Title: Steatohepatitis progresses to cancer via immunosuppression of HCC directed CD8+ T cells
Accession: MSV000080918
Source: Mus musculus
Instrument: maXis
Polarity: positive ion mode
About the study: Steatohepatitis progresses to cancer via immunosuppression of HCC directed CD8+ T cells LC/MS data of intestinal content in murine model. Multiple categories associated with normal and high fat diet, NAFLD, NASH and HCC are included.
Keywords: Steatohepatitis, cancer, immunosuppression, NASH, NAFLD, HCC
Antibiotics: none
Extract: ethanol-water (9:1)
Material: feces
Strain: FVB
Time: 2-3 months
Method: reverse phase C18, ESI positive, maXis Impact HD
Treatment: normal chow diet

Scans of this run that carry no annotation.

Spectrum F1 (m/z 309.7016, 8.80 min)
<mz>307.2003 299.1996 299.1734 298.6928 298.1929 297.7080 292.2629 286.6921 266.1749 248.1710 239.1539 220.1250 173.1264 153.1601 133.1008 123.1176 121.1030 97.9911</mz>
<intensity>16 9 7 42 100 7 18 14 10 12 21 8 7 9 9 7 19 7</intensity>

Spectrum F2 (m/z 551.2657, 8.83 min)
<mz>551.2645 536.2440 524.2750 523.2686 522.2588 508.2463 507.2460 495.2761 480.2436 463.2061 451.2572 449.2401 435.2168 434.2086 423.2439 422.2042 421.2047 407.2238</mz>
<intensity>100 4 6 20 2 4 2 5 2 2 2 3 2 2 3 3 2 3</intensity>

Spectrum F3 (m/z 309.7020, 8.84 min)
<mz>308.1995 300.1786 299.1968 299.1713 298.6915 298.1949 292.2635 288.1855 287.6966 286.6840 239.1575 231.1148 230.1456 187.0237 177.1676 168.0888 161.0992 136.9335</mz>
<intensity>31 20 19 13 18 100 27 32 14 23 19 14 14 16 25 14 18 14</intensity>

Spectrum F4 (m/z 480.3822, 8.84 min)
<mz>441.3655 441.3390 440.3611 439.3565 381.3086 245.1896 229.0402 207.1796 201.1680 189.1638 187.1517 173.0185 161.1280 155.0079 149.1320 135.1139 123.1158 111.0826</mz>
<intensity>19 11 29 100 10 16 8 9 8 9 8 8 15 21 20 11 11 14</intensity>

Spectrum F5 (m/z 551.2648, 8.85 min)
<mz>551.2650 549.3365 548.2949 524.2697 523.2673 508.2451 495.2714 463.2164 451.2479 436.2258 435.2154 434.2144 423.2542 421.2371 409.2298 407.2252 406.2174 299.2570</mz>
<intensity>100 3 3 4 14 4 6 2 3 4 3 3 2 2 3 3 3 3</intensity>

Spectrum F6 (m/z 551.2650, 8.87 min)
<mz>551.2628 548.4227 527.5114 525.2744 524.2682 523.2706 508.2499 507.2253 496.2667 495.2739 451.2516 449.2314 435.2168 422.2015 421.2333 407.2213 184.0727 159.1100</mz>
<intensity>100 6 5 5 6 12 5 7 6 5 5 5 5 5 5 7 6 5</intensity>

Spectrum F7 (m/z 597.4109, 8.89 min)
<mz>597.4123 595.4588 595.3774 594.3883 579.2853 577.4161 543.3723 480.2778 463.2656 462.2613 403.3549 299.2642 175.1479 161.1303 133.1060 129.0780 123.0430 99.0417</mz>
<intensity>100 4 4 6 4 5 6 12 14 15 22 6 5 4 7 6 9 42</intensity>

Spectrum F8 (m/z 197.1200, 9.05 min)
<mz>197.1201 192.1216 191.1801 185.0326 175.1483 167.0217 161.1308 153.0883 149.0098 148.9593 131.0024 123.1144 102.9713 100.9896 99.0798 98.9773 95.0838 81.0684</mz>
<intensity>47 14 8 7 7 80 8 7 100 7 53 12 7 11 7 22 10 30</intensity>

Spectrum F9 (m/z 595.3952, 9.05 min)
<mz>595.3961 593.4668 593.4013 592.3615 499.2888 498.2875 480.2676 462.2695 419.3394 419.2979 418.8009 418.2824 374.7653 374.2623 355.2842 296.1864 243.1469 97.0240</mz>
<intensity>100 9 9 15 10 16 9 15 14 16 28 25 10 26 12 13 10 22</intensity>

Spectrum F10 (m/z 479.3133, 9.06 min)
<mz>479.3075 477.3403 477.2511 476.3589 464.3598 440.3600 439.3544 389.1512 361.3112 353.1295 326.3513 308.3300 220.0759 194.1373 175.0914 167.0663 137.0989 96.0878</mz>
<intensity>100 26 20 14 12 20 26 12 12 13 35 17 14 18 12 27 14 12</intensity>

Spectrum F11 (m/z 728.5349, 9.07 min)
<mz>552.4018 551.8984 551.3940 378.2718 377.2667 376.2510 375.7596 375.2605 374.7586 374.2578 338.2095 337.2050 319.1932 263.2337 243.1451 206.1242 197.1207 131.0030</mz>
<intensity>13 35 55 9 49 6 8 20 40 100 5 19 9 4 10 6 9 7</intensity>

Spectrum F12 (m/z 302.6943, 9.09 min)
<mz>301.1445 300.7198 300.1920 296.8682 291.9081 291.6940 291.1885 289.1815 280.1790 259.1620 250.1623 232.1459 227.1811 224.1237 171.1141 133.0999 121.1014 107.0893</mz>
<intensity>13 14 100 11 11 38 52 25 16 64 42 23 11 20 10 13 15 11</intensity>

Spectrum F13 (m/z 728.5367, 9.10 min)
<mz>552.9066 552.4037 551.8987 551.3962 378.2684 377.2651 375.2610 374.7598 374.2583 338.2077 337.2048 320.1997 319.1928 243.1431 206.1242 197.1192 149.0134 130.9996</mz>
<intensity>3 14 46 62 9 61 9 43 100 3 10 3 4 4 2 5 3 3</intensity>

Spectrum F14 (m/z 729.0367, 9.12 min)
<mz>552.9049 552.4030 551.8997 551.3975 378.2715 377.2653 375.2616 374.7602 374.2579 355.2184 338.2081 337.2039 319.1952 243.1441 206.1232 197.1198 149.0110 131.0015</mz>
<intensity>3 17 39 65 13 65 13 45 100 3 3 20 7 7 4 3 3 3</intensity>

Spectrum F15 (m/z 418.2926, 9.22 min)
<mz>418.2970 416.3980 380.2625 373.2736 337.1955 315.2019 310.1377 305.1877 280.1538 248.1366 225.1065 206.1382 149.1325 149.0143 140.0833 133.0647 130.9998 95.0841</mz>
<intensity>100 15 9 11 12 11 9 15 10 11 9 15 14 13 13 9 19 10</intensity>

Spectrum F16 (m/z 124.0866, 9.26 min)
<mz>124.0854 84.9540</mz>
<intensity>100 9</intensity>

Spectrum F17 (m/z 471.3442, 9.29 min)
<mz>471.3431 469.3549 469.3166 469.2688 453.4167 374.7542 369.2846 353.2768 344.1769 296.1895 291.0243 274.3097 271.2536 269.2250 165.0542 138.0102 130.0800 88.0431</mz>
<intensity>100 5 7 7 3 3 3 3 7 4 3 3 4 3 3 3 4 3</intensity>

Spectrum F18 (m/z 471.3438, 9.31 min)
<mz>471.3453 469.3257 469.2646 468.3610 460.2218 407.8242 392.3322 357.2980 344.1850 329.2331 328.2223 321.2669 272.9052 246.8557 242.1148 240.2853 228.1107 184.0744</mz>
<intensity>100 6 7 3 3 3 3 3 4 4 3 3 3 4 3 3 3 5</intensity>

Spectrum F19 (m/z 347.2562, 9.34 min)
<mz>347.2550 345.2390 339.2072 337.2104 335.1806 305.9800 303.2372 283.2641 280.1167 272.2518 268.1110 245.0713 244.2082 230.1294 210.1247 193.0091 153.0143 121.0998</mz>
<intensity>100 5 2 3 2 1 3 1 2 1 2 2 2 1 2 2 2 2</intensity>

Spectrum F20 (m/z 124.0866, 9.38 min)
<mz>124.0896 107.0604</mz>
<intensity>100 8</intensity>

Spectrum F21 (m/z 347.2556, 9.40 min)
<mz>347.2560 327.1818 303.2977 303.1849 301.2542 297.1033 263.0642 259.1156 230.0454 226.9581 219.0179 201.0888 166.0314 151.0755 138.0645 137.0946 85.0273 83.0847</mz>
<intensity>100 5 4 3 2 3 2 3 3 6 3 4 4 4 3 3 4 4</intensity>

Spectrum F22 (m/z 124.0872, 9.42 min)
<mz>124.0877 84.0459</mz>
<intensity>100 8</intensity>

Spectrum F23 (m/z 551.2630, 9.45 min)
<mz>551.2667 549.2502 548.4164 523.2753 521.2564 495.2752 494.2308 461.1912 449.2299 436.2253 435.2149 423.2498 422.2434 421.2366 421.2024 407.2229 184.0723 131.0711</mz>
<intensity>100 20 4 20 5 8 8 4 5 4 10 5 4 4 7 4 4 5</intensity>

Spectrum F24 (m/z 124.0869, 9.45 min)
<mz>124.0881 124.0398 123.9636 123.1167 123.0905 123.0558</mz>
<intensity>100 75 5 5 42 7</intensity>

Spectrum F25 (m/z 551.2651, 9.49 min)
<mz>551.2644 549.3899 549.2492 548.4429 532.3128 524.2697 523.2672 521.2504 463.2144 451.2520 449.2344 435.2198 423.2562 422.2432 369.3444 211.0358 184.0705 131.0697</mz>
<intensity>100 6 25 4 7 7 14 6 7 6 8 11 10 10 5 7 9 15</intensity>

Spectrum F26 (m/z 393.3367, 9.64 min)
<mz>393.3414 376.3363 375.3241 349.2176 250.1631 249.1876 249.1586 213.1602 199.1703 169.1045 167.0864 151.0761 149.0244 124.0523 123.0423 114.0766 109.1041 95.0484</mz>
<intensity>76 24 52 8 9 9 10 9 8 11 8 15 23 12 100 8 13 10</intensity>

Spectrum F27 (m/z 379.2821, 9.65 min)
<mz>379.2843 377.2733 377.1631 376.7782 361.7797 333.7739 310.2620 306.2194 270.1846 181.1249 179.1421 155.0079 132.0791 126.0978 121.0988 118.0822 111.1016 84.0887</mz>
<intensity>100 10 5 32 5 6 5 5 4 4 4 7 4 4 4 6 4 4</intensity>

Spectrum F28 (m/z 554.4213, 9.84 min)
<mz>554.4236 552.3860 551.3947 551.3106 551.1931 378.7766 377.7719 377.2792 376.7768 376.2719 357.2440 357.2025 339.2268 327.2843 253.1556 244.1523 155.0126 121.1017</mz>
<intensity>34 7 9 8 9 7 11 20 46 100 7 6 24 7 7 9 6 11</intensity>

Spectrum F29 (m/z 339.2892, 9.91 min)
<mz>339.2914 337.2811 337.2063 337.1628 337.1109 335.1646 318.2394 310.6762 305.2558 304.1698 293.2011 261.0586 248.2538 247.2412 231.0236 158.9757 109.1001 83.0842</mz>
<intensity>100 6 5 10 5 5 6 6 6 5 5 5 4 5 4 5 6 4</intensity>

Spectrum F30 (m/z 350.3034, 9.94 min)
<mz>350.3031 331.1909 331.1695 305.2559 304.2542 303.1261 294.1517 289.1250 241.0529 181.1569 175.1500 151.1097 151.0770 149.0238 137.0589 111.0045 95.0825 95.0513</mz>
<intensity>100 3 3 3 2 2 2 3 2 2 2 2 2 3 2 2 2 2</intensity>

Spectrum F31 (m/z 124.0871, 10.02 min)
<mz>124.0866 124.0388 123.1191 123.0925 123.0490</mz>
<intensity>100 39 7 34 4</intensity>

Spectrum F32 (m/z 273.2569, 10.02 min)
<mz>273.2552 255.1613 252.1480 217.1891 202.0746 195.2061 189.1615 178.1703 177.1643 171.0717 163.1540 162.1317 137.1266 135.1139 123.1164 119.0875 109.1034 103.0278</mz>
<intensity>100 11 9 22 9 8 15 8 20 9 11 8 7 9 21 7 17 8</intensity>

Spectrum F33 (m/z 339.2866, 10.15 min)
<mz>339.2879 337.2729 337.1074 330.1844 325.2662 301.2382 297.1810 292.8565 240.1200 231.0818 230.1469 219.1358 179.1202 137.1324 135.1135 109.0963 104.0198 81.0672</mz>
<intensity>84 100 7 4 4 4 6 4 4 5 5 3 5 3 4 4 5 4</intensity>

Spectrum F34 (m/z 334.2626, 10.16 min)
<mz>334.2641 332.2875 287.2159 280.8714 271.1591 221.9123 205.1546 204.1375 186.1282 185.1331 177.0972 176.1352 175.1529 175.1168 167.0178 158.1059 122.0996 96.0459</mz>
<intensity>100 74 18 17 20 13 18 65 12 18 11 24 12 13 13 14 14 15</intensity>

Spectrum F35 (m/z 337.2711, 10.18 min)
<mz>337.2716 335.2622 335.2027 333.2458 321.2406 319.2255 297.2108 278.1442 263.1279 251.1666 223.1514 216.1375 215.0430 204.1387 195.1358 181.0294 176.1284 112.9908</mz>
<intensity>100 19 5 4 3 5 4 4 4 3 5 6 5 6 4 4 5 5</intensity>

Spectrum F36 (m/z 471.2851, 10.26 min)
<mz>471.2872 469.3266 469.2318 469.0749 468.3600 427.3625 409.1006 354.1333 266.1737 243.1016 233.1228 217.1914 205.1040 204.0437 187.0396 148.9937 132.1026 98.9784</mz>
<intensity>100 19 4 3 4 8 3 3 4 3 3 3 6 4 8 6 3 4</intensity>

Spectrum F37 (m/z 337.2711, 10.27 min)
<mz>337.2711 335.3116 335.2560 331.2212 323.7751 317.2849 306.0314 304.1872 299.0725 251.1727 240.0579 221.1109 199.1568 191.1118 181.1570 125.0948 97.0983 87.0437</mz>
<intensity>100 5 5 5 1 2 2 2 2 1 1 2 2 2 2 1 2 1</intensity>

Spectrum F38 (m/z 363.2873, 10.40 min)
<mz>363.2865 361.7839 361.3114 361.2611 361.2260 361.1805 333.1613 320.3113 278.8488 236.1357 203.0172 199.1353 191.1869 149.0241 134.9754 121.1052 109.1008 99.1149</mz>
<intensity>100 7 4 9 7 3 3 5 6 3 6 4 4 6 3 4 3 8</intensity>

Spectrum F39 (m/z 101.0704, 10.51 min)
<mz>101.0693 94.9433 89.0008 83.0802</mz>
<intensity>100 8 12 5</intensity>

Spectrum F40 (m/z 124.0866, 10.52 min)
<mz>124.0870 124.0393 123.0932</mz>
<intensity>100 39 9</intensity>

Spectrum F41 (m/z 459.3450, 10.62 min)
<mz>459.3442 457.3277 423.3601 378.3713 337.1353 336.3792 333.2975 207.1739 195.1531 194.9839 181.0512 163.1114 158.0298 145.1003 136.1222 103.0502 95.0862 85.0976</mz>
<intensity>100 2 2 2 3 3 2 2 2 2 2 2 2 2 2 3 2 2</intensity>

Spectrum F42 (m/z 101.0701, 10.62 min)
<mz>101.0714 98.9295 98.0104</mz>
<intensity>100 11 10</intensity>

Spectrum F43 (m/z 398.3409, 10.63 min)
<mz>398.3454 396.3510 378.2873 359.2455 187.1501 175.1410 161.1334 159.1162 149.1357 149.0145 147.1177 145.1081 133.1034 132.1055 119.0893 95.0864 88.1121 86.0955</mz>
<intensity>100 24 34 17 22 17 31 21 21 17 22 33 20 22 20 18 39 27</intensity>

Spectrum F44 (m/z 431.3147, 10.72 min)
<mz>431.3116 429.8053 429.3683 429.3336 429.1802 414.3467 398.8141 390.7688 378.2905 315.2723 289.1348 267.1512 259.1616 257.8618 166.0859 151.0729 126.0306 119.0863</mz>
<intensity>100 4 5 4 3 8 4 2 2 2 2 3 2 2 3 2 2 2</intensity>

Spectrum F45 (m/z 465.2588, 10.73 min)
<mz>465.2524 463.3708 463.2637 462.3983 446.3587 445.3648 431.2688 429.3711 417.2532 401.2154 373.1884 325.6803 202.1242 181.0871 177.0867 165.0923 124.0959 95.0860</mz>
<intensity>100 22 22 22 29 74 42 17 71 22 31 19 17 20 35 26 17 20</intensity>

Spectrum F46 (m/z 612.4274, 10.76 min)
<mz>612.4226 610.4343 610.3475 610.2372 609.4213 609.3348 604.4380 594.4185 566.4552 338.1729 326.1565 321.2379 319.2272 315.1666 288.2244 272.1969 159.1145 117.0712</mz>
<intensity>100 3 2 2 2 3 2 2 2 2 2 11 4 2 2 2 3 2</intensity>

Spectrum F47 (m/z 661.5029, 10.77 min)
<mz>661.4979 659.5326 659.4848 658.4591 652.7187 520.2466 485.8276 389.1792 365.2652 359.2410 348.2587 347.2547 339.2359 338.2371 338.1715 337.2348 324.2686 138.0540</mz>
<intensity>100 5 11 4 3 4 4 3 4 3 7 24 3 28 4 71 3 5</intensity>

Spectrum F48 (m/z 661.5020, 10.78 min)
<mz>661.4999 659.4937 659.4476 658.4764 423.3302 363.2653 362.2384 348.2572 347.2537 339.2366 338.2384 337.2346 337.1893 337.1626 330.1105 288.9827 280.2618 192.0992</mz>
<intensity>100 6 3 7 2 2 2 3 13 2 11 65 4 3 2 2 2 2</intensity>

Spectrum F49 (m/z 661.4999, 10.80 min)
<mz>661.4990 659.5469 659.4867 659.4439 659.3414 658.4685 617.3980 617.2383 561.3562 549.9964 524.5125 378.2783 347.2533 339.2422 338.2368 337.2338 337.1873 217.9520</mz>
<intensity>100 2 8 3 2 7 2 2 2 2 4 2 10 2 16 66 3 2</intensity>

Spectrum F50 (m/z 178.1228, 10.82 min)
<mz>178.1224 136.0870</mz>
<intensity>100 5</intensity>

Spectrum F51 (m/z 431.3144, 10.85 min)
<mz>431.3135 416.2551 411.3660 389.1973 377.2248 376.2090 375.2083 362.1947 318.1287 231.1486 216.1355 203.1155 202.1241 188.1073 173.0771 152.0766 151.0755 123.0450</mz>
<intensity>100 5 3 8 4 7 9 4 3 12 13 5 4 6 4 4 17 3</intensity>

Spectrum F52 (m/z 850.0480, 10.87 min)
<mz>850.0446 848.5219 809.0007 807.9982 723.4975 693.9962 675.9871 563.9549 543.9645 520.2765 503.2612 502.2525 493.2600 448.1811 431.9572 359.9421 245.9402 148.0012</mz>
<intensity>36 20 10 100 7 8 22 7 19 11 7 9 7 6 7 8 6 7</intensity>

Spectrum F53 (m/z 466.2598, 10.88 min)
<mz>466.2592 464.4221 432.2807 431.2710 416.2417 409.1915 402.2172 387.1987 375.2025 360.1850 331.1499 263.1210 248.1106 246.0929 229.1310 216.1378 202.1213 189.1102</mz>
<intensity>80 18 41 100 31 24 16 15 21 39 15 22 26 14 28 23 22 23</intensity>

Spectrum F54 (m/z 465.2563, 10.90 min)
<mz>465.2578 463.3692 463.3290 463.2945 432.2685 431.2743 431.2389 418.2645 417.2519 416.2588 409.2003 401.2284 375.2081 340.1975 263.1218 206.0642 186.0866 185.0812</mz>
<intensity>100 6 8 7 8 22 6 8 11 10 10 8 8 5 11 7 7 6</intensity>

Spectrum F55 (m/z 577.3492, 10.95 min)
<mz>577.3503 575.4683 575.4224 575.3585 574.4531 558.4776 557.4577 556.4556 521.3285 461.2736 312.1745 224.1435 202.1678 179.1422 178.0907 154.0749 140.0679 86.0949</mz>
<intensity>100 5 5 14 6 4 7 6 4 4 4 4 5 5 4 4 6 4</intensity>

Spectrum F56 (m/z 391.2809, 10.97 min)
<mz>391.2798 389.1850 373.4620 367.0227 334.1967 317.0803 263.1140 251.1832 227.0137 222.0912 195.0529 189.0174 187.0993 184.0695 159.1171 158.0239 149.0217 142.0781</mz>
<intensity>100 10 7 8 8 7 6 10 6 8 6 10 8 6 11 7 12 8</intensity>

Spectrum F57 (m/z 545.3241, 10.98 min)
<mz>545.3230 543.3792 542.3925 517.3822 515.2966 505.8412 499.2814 438.3826 395.2350 325.1365 298.2108 271.1252 235.1107 218.1578 191.1081 165.0896 116.0680 114.0636</mz>
<intensity>100 28 18 9 9 13 9 10 8 10 9 9 9 10 9 26 11 19</intensity>

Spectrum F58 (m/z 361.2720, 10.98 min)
<mz>361.2748 359.2291 359.1841 341.1100 336.8545 332.2587 320.1569 294.2025 279.2390 265.1346 251.0550 247.1388 236.1079 228.9478 186.0167 163.0726 154.9956 149.0191</mz>
<intensity>100 4 8 7 4 5 7 7 4 4 6 7 5 3 7 6 7 6</intensity>

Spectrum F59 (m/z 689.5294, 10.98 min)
<mz>687.5667 687.4952 687.4261 686.5160 654.5190 653.5124 636.5237 591.7610 406.2290 357.2791 356.2705 355.2606 337.2496 285.0650 273.1884 226.0190 169.1240 98.9220</mz>
<intensity>19 62 42 21 26 58 20 21 16 21 46 100 21 19 30 19 17 16</intensity>

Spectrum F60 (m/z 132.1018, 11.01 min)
<mz>132.0999 121.9718 120.0251 113.0225 101.0095 86.0927</mz>
<intensity>100 10 13 10 10 73</intensity>
